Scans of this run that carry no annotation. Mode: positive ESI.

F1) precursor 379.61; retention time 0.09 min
MAIN PEAKS | 232.31, 250.33, 251.34, 287.14
OTHER PEAKS | 62.31, 62.60, 64.16, 69.84, 71.16, 106.86, 120.36, 156.54, 173.55, 173.55, 204.28, 233.31, 236.10, 254.13, 277.17, 288.14, 291.74, 297.13, 298.17, 315.16, 316.16, 316.20, 374.91, 379.58

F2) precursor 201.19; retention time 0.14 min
MAIN PEAKS | 116.09, 132.11, 150.13, 160.13, 178.16
OTHER PEAKS | 57.00, 60.10, 73.01, 81.15, 91.04, 95.18, 114.08, 115.06, 115.09, 133.09, 134.12, 142.10, 155.14, 156.13, 173.17, 178.13, 201.17

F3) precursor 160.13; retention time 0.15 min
MAIN PEAKS | 57.00, 73.01, 114.08, 116.09, 132.11, 150.13
OTHER PEAKS | 55.99, 60.10, 71.03, 89.06, 90.05, 91.04, 98.07, 109.07, 119.06, 134.12, 142.10, 155.14, 160.13

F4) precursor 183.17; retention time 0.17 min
MAIN PEAKS | 85.04, 103.07, 117.09, 118.10
OTHER PEAKS | 55.11, 57.02, 67.12, 81.15, 97.16, 107.19, 111.15, 114.08, 116.12, 121.08, 121.10, 121.22, 125.18, 126.11, 134.15, 140.13, 144.12, 144.14, 149.24, 162.17, 173.54, 180.20

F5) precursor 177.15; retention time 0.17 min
MAIN PEAKS | 55.99, 115.09, 136.08, 149.17, 177.15, 177.27
OTHER PEAKS | 60.10, 73.01, 79.13, 91.04, 91.14, 93.16, 95.06, 97.06, 105.09, 108.06, 113.09, 114.08, 119.06, 121.15, 121.22, 131.22, 133.11, 136.16, 173.54, 177.23, 177.28, 177.30

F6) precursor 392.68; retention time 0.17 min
MAIN PEAKS | 71.16, 149.17, 150.18, 173.55
OTHER PEAKS | 70.41, 88.50, 95.97, 96.69, 98.98, 101.58, 110.62, 113.21, 124.74, 127.34, 165.76, 169.13, 173.54, 312.26, 359.18

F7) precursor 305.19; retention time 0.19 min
MAIN PEAKS | 137.20, 173.54, 209.09, 227.12, 255.14, 265.14, 283.16
OTHER PEAKS | 58.18, 59.75, 70.36, 77.24, 88.00, 91.71, 92.27, 107.87, 122.60, 171.31, 183.08, 184.44, 223.79, 237.11, 250.16, 254.13, 255.44, 265.03

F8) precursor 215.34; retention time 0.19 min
MAIN PEAKS | 115.09, 177.15
OTHER PEAKS | 55.11, 55.99, 60.10, 69.14, 91.04, 93.16, 97.06, 97.20, 105.09, 111.15, 119.06, 121.22, 125.22, 129.08, 133.11, 136.08, 139.25, 149.12, 154.09, 155.22, 159.12, 167.15, 173.25, 173.55, 195.18, 203.33

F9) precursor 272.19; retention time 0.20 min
MAIN PEAKS | 85.04, 173.54, 175.07, 193.10, 211.13, 221.12, 239.15, 249.15, 267.18
OTHER PEAKS | 61.20, 63.02, 64.11, 76.15, 91.32, 103.07, 121.10, 159.11, 186.63, 216.14, 221.10, 226.23, 234.17, 244.16, 245.01, 249.13, 268.16, 272.19

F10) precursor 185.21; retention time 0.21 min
MAIN PEAKS | 85.04, 103.07, 117.09, 118.10
OTHER PEAKS | 55.11, 57.02, 69.14, 79.13, 97.16, 107.19, 116.12, 121.08, 121.10, 121.22, 125.18, 126.11, 134.15, 140.13, 144.12, 144.14, 149.24, 153.21, 162.17, 167.27, 173.55, 180.20

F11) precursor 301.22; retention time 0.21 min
MAIN PEAKS | 209.09, 227.12, 232.13, 237.11, 255.14
OTHER PEAKS | 69.14, 75.05, 107.19, 114.97, 121.22, 160.36, 173.11, 173.54, 191.06, 191.17, 196.15, 196.16, 219.08, 219.19, 220.12, 234.15, 238.14, 250.16, 252.67, 260.15, 268.16, 301.44, 301.48

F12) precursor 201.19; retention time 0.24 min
MAIN PEAKS | 116.09, 132.10, 150.13, 160.13, 178.16
OTHER PEAKS | 57.00, 60.10, 73.01, 81.15, 91.04, 95.18, 114.08, 123.20, 133.09, 134.12, 155.14, 156.13, 173.17, 178.13, 201.19

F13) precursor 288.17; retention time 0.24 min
MAIN PEAKS | 191.06, 209.09, 227.12, 237.11, 265.14
OTHER PEAKS | 173.03, 173.54, 181.07, 188.10, 202.06, 219.08, 229.17, 247.11, 255.14, 283.16

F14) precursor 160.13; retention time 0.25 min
MAIN PEAKS | 73.01, 91.04, 114.08, 132.11, 150.13
OTHER PEAKS | 57.00, 60.10, 71.03, 90.05, 109.07, 116.09, 134.12, 155.14, 160.13

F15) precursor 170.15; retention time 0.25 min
MAIN PEAKS | 55.99, 97.06, 115.09, 129.08, 170.26
OTHER PEAKS | 55.11, 88.03, 89.06, 92.14, 93.15, 110.17, 128.20, 138.12, 147.11, 170.29, 170.32

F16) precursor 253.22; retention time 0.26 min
MAIN PEAKS | 132.11, 150.13, 189.11, 194.12, 212.15, 230.18
OTHER PEAKS | 57.13, 95.18, 105.17, 119.20, 126.14, 141.19, 147.26, 171.08, 173.17, 173.55, 175.29, 185.11, 186.12, 188.13, 221.34, 230.16, 235.19, 253.19, 253.22, 253.28, 253.39, 253.43

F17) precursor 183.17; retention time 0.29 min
MAIN PEAKS | 73.01, 114.08, 132.11, 160.13
OTHER PEAKS | 57.00, 91.04, 119.09, 123.20, 137.09, 142.10, 142.12, 155.14, 183.17

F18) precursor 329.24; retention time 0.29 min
MAIN PEAKS | 209.09, 227.12, 237.11, 247.11, 265.14
OTHER PEAKS | 99.08, 173.03, 191.06, 219.08, 255.14, 266.14, 283.16, 288.17

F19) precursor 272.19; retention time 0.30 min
MAIN PEAKS | 85.04, 175.07, 193.10, 211.13, 221.12, 239.15, 249.15, 267.18
OTHER PEAKS | 56.05, 61.07, 91.61, 95.96, 103.07, 107.01, 143.65, 165.08, 173.54, 173.55, 174.65, 183.11, 216.14, 221.10, 227.12, 231.12, 234.17, 249.12, 255.38, 255.41

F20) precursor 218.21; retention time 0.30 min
MAIN PEAKS | 97.06, 115.09, 177.15
OTHER PEAKS | 55.99, 87.06, 91.04, 105.09, 118.05, 119.06, 123.20, 129.08, 131.10, 132.11, 133.11, 136.08, 149.12, 151.23, 154.09, 154.11, 159.12, 167.15, 190.19, 195.18, 200.19, 208.22, 218.22

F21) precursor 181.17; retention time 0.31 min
MAIN PEAKS | 57.99, 99.06, 112.08, 117.09, 140.13, 181.30
OTHER PEAKS | 55.00, 57.02, 71.01, 79.13, 89.04, 93.16, 95.18, 96.07, 99.08, 107.19, 114.08, 121.18, 121.22, 123.20, 127.09, 130.11, 135.25, 139.21, 140.10, 163.27, 181.24, 181.27

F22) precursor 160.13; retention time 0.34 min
MAIN PEAKS | 73.01, 114.08, 132.11, 150.13
OTHER PEAKS | 57.00, 60.10, 71.03, 89.06, 91.04, 109.07, 116.09, 134.12, 155.14, 160.13, 160.23

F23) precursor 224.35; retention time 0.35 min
MAIN PEAKS | 114.08, 142.10, 160.13
OTHER PEAKS | 57.00, 73.01, 91.04, 93.16, 98.07, 121.18, 132.10, 156.13, 165.22, 178.13, 201.17, 224.35

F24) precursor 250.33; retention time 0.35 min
MAIN PEAKS | 105.14, 124.10, 173.54, 186.16, 204.28, 210.15, 232.31, 250.33
OTHER PEAKS | 65.03, 68.91, 80.17, 82.04, 85.04, 106.07, 118.34, 152.41, 168.12, 168.13, 187.11, 191.26, 203.27, 204.14, 217.78, 222.31, 222.45, 227.18, 228.18, 250.39

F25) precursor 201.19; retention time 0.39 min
MAIN PEAKS | 116.09, 132.10, 150.13, 160.13, 178.16
OTHER PEAKS | 57.00, 60.10, 73.01, 81.15, 91.04, 95.18, 114.08, 123.20, 133.09, 134.12, 151.23, 155.14, 156.13, 173.17, 178.13, 201.19

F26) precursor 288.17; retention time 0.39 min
MAIN PEAKS | 209.09, 227.12, 237.11, 265.14
OTHER PEAKS | 173.03, 173.55, 181.07, 188.10, 191.06, 219.08, 229.17, 232.13, 247.11, 255.14, 283.16

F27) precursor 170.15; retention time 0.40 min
MAIN PEAKS | 55.99, 115.09, 129.08, 147.11, 170.26
OTHER PEAKS | 55.11, 83.13, 89.06, 92.14, 93.15, 97.06, 111.15, 128.20, 138.12, 147.13, 170.23, 170.29

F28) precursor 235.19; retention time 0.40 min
MAIN PEAKS | 171.08, 189.11, 194.12, 212.15
OTHER PEAKS | 73.01, 114.08, 132.11, 153.06, 161.26, 173.54, 235.37, 235.40

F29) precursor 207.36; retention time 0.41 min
MAIN PEAKS | 85.04, 103.07, 126.11, 144.14
OTHER PEAKS | 55.11, 57.02, 57.13, 89.15, 119.20, 121.10, 131.10, 149.12, 167.15, 190.19, 207.31, 207.34

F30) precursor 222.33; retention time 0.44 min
MAIN PEAKS | 58.12, 112.08, 119.17, 130.11, 140.10, 158.13, 181.30, 222.33
OTHER PEAKS | 55.00, 56.00, 59.13, 71.01, 91.14, 113.08, 131.11, 135.18, 141.10, 153.15, 159.13, 163.20, 173.54, 173.55, 178.30, 181.17, 187.03, 195.38, 199.18, 222.37

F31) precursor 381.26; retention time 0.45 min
MAIN PEAKS | 271.11, 289.14, 299.13, 307.16, 317.16
OTHER PEAKS | 62.85, 71.89, 100.84, 106.43, 121.45, 146.85, 158.31, 165.29, 173.54, 173.55, 245.10, 252.34, 253.08, 261.11, 290.14, 290.40, 290.88, 312.17, 318.16, 318.19, 335.19, 342.81, 353.81

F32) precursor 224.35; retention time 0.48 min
MAIN PEAKS | 114.08, 132.11, 142.10, 160.13
OTHER PEAKS | 57.00, 58.12, 73.01, 79.13, 91.04, 93.16, 121.18, 155.14, 156.13, 165.22, 178.13, 183.17, 201.17, 224.35

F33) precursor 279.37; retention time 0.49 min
MAIN PEAKS | 149.17, 219.27, 279.37
OTHER PEAKS | 57.13, 81.15, 109.21, 118.08, 134.70, 142.87, 172.09, 173.22, 173.54, 173.55, 179.10, 188.10, 193.11, 198.12, 201.25, 216.13, 216.14, 216.15, 219.32, 220.17, 238.19, 239.16, 279.40, 279.43, 279.51

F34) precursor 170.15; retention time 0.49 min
MAIN PEAKS | 55.99, 115.09, 129.08, 147.11, 170.26
OTHER PEAKS | 55.11, 83.17, 92.14, 93.15, 97.06, 128.20, 138.12, 147.13, 170.15, 170.23, 170.29

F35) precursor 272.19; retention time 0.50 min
MAIN PEAKS | 85.04, 103.07, 175.07, 193.10, 203.10, 211.13, 221.12, 231.12, 249.15
OTHER PEAKS | 59.81, 71.15, 78.47, 85.44, 87.99, 109.97, 121.10, 125.15, 126.93, 142.92, 144.14, 173.54, 173.55, 190.36, 221.10, 239.15, 267.18

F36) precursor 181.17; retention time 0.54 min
MAIN PEAKS | 57.99, 112.08, 117.09, 140.13, 181.30
OTHER PEAKS | 55.00, 57.02, 71.01, 79.13, 89.04, 93.16, 95.14, 95.18, 99.06, 107.19, 119.20, 121.18, 121.20, 121.22, 123.20, 130.11, 135.21, 135.25, 140.10, 158.13, 163.27, 173.54, 181.27

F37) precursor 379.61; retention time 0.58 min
MAIN PEAKS | 232.31, 233.31, 250.33, 251.34
OTHER PEAKS | 71.16, 74.94, 75.94, 90.78, 105.14, 143.83, 160.79, 173.54, 204.28, 205.24, 222.31, 287.14, 305.17, 306.17, 327.65, 333.19, 334.19, 369.27, 379.58

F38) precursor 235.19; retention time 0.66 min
MAIN PEAKS | 189.11, 194.12, 212.15
OTHER PEAKS | 114.08, 132.10, 171.08, 173.54, 175.29, 207.14, 235.19, 235.33, 235.37, 235.40

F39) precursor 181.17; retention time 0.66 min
MAIN PEAKS | 57.99, 99.06, 112.08, 117.09, 140.13, 181.30
OTHER PEAKS | 55.00, 57.02, 71.01, 79.13, 81.15, 89.04, 93.16, 95.14, 95.18, 96.07, 105.17, 107.19, 121.19, 121.22, 123.20, 127.09, 130.11, 135.25, 140.10, 158.13, 163.27, 181.27

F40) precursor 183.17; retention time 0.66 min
MAIN PEAKS | 73.01, 114.08, 132.11, 160.13
OTHER PEAKS | 57.00, 91.04, 95.18, 109.07, 119.09, 123.20, 137.09, 142.10, 142.12, 155.14, 183.17

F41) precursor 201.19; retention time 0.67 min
MAIN PEAKS | 116.09, 132.11, 150.13, 160.13
OTHER PEAKS | 57.00, 60.10, 73.01, 81.15, 95.18, 114.08, 123.20, 133.09, 134.12, 138.10, 142.10, 151.23, 155.14, 156.13, 178.13, 178.16, 201.35

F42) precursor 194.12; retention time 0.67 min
MAIN PEAKS | 71.01, 89.04, 112.08, 130.11, 130.15, 135.18, 189.11, 194.31
OTHER PEAKS | 58.12, 71.03, 89.06, 89.08, 102.12, 107.07, 107.11, 107.16, 120.15, 143.12, 148.14, 148.17, 149.21, 153.15, 153.18, 166.19, 171.08, 173.54, 176.19, 194.12

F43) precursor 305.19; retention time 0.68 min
MAIN PEAKS | 146.17, 164.05, 174.04, 192.07, 209.09, 236.10, 254.13, 265.14, 277.17
OTHER PEAKS | 85.04, 146.02, 173.54, 191.06, 197.12, 224.09, 227.12, 237.11, 241.11, 241.16, 241.17, 247.11, 259.14, 259.18, 282.15, 287.49, 305.16, 305.46, 305.48

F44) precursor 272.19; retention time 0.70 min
MAIN PEAKS | 85.04, 175.07, 193.10, 211.13, 221.12, 239.15, 249.15, 249.19, 267.18
OTHER PEAKS | 103.07, 165.08, 173.54, 173.55, 183.11, 193.14, 193.17, 205.18, 209.16, 216.14, 221.16, 222.15, 223.16, 227.19, 229.16, 234.17, 249.21, 250.17, 262.22

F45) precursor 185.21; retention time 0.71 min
MAIN PEAKS | 85.04, 103.07
OTHER PEAKS | 57.02, 116.12, 121.10, 126.11, 134.15, 144.14, 162.17

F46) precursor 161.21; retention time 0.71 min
MAIN PEAKS | 84.16, 120.14, 138.17, 161.21
OTHER PEAKS | 60.10, 67.58, 76.59, 79.08, 79.10, 88.11, 97.10, 97.12, 144.24

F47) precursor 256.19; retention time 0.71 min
MAIN PEAKS | 195.14, 223.16, 251.18
OTHER PEAKS | 85.04, 103.07, 133.03, 159.09, 167.11, 173.55, 177.11, 177.11, 193.17, 197.16, 205.14, 209.27, 210.16, 210.20, 211.20, 213.16, 215.19, 218.18, 233.15, 233.25, 238.22, 256.25, 256.52

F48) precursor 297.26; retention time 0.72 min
MAIN PEAKS | 177.11, 205.13, 233.15, 251.18
OTHER PEAKS | 85.04, 159.08, 159.09, 187.11, 195.14, 215.13, 223.16, 234.16, 256.19

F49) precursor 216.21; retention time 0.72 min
MAIN PEAKS | 193.17, 211.20
OTHER PEAKS | 147.18, 149.14, 165.15, 183.17, 216.21

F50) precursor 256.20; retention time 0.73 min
MAIN PEAKS | 85.04, 133.03, 159.09, 177.11, 193.17, 195.14, 205.13, 215.13, 233.15
OTHER PEAKS | 103.07, 159.08, 173.54, 175.27, 187.11, 197.16, 209.27, 210.20, 215.18, 215.22, 215.29, 223.16, 233.25, 238.22, 251.18, 256.25, 256.52

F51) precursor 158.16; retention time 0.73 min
MAIN PEAKS | 57.02, 79.08, 97.10, 107.10, 125.13
OTHER PEAKS | 57.13, 61.05, 63.06, 95.18, 98.09, 99.09, 102.19, 112.08, 118.15, 120.14, 130.11, 158.16, 158.25, 158.29, 158.31

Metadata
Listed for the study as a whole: Synechococcus, environmental samples
Acquired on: Orbitrap ID-X
Extract: PPL solid-phase extraction
Method: Orbitrap ID-X, positive mode, MS2
Study: DOM Interlab-LCMS 2021 - lab13
Tags: DOM, Interlab study
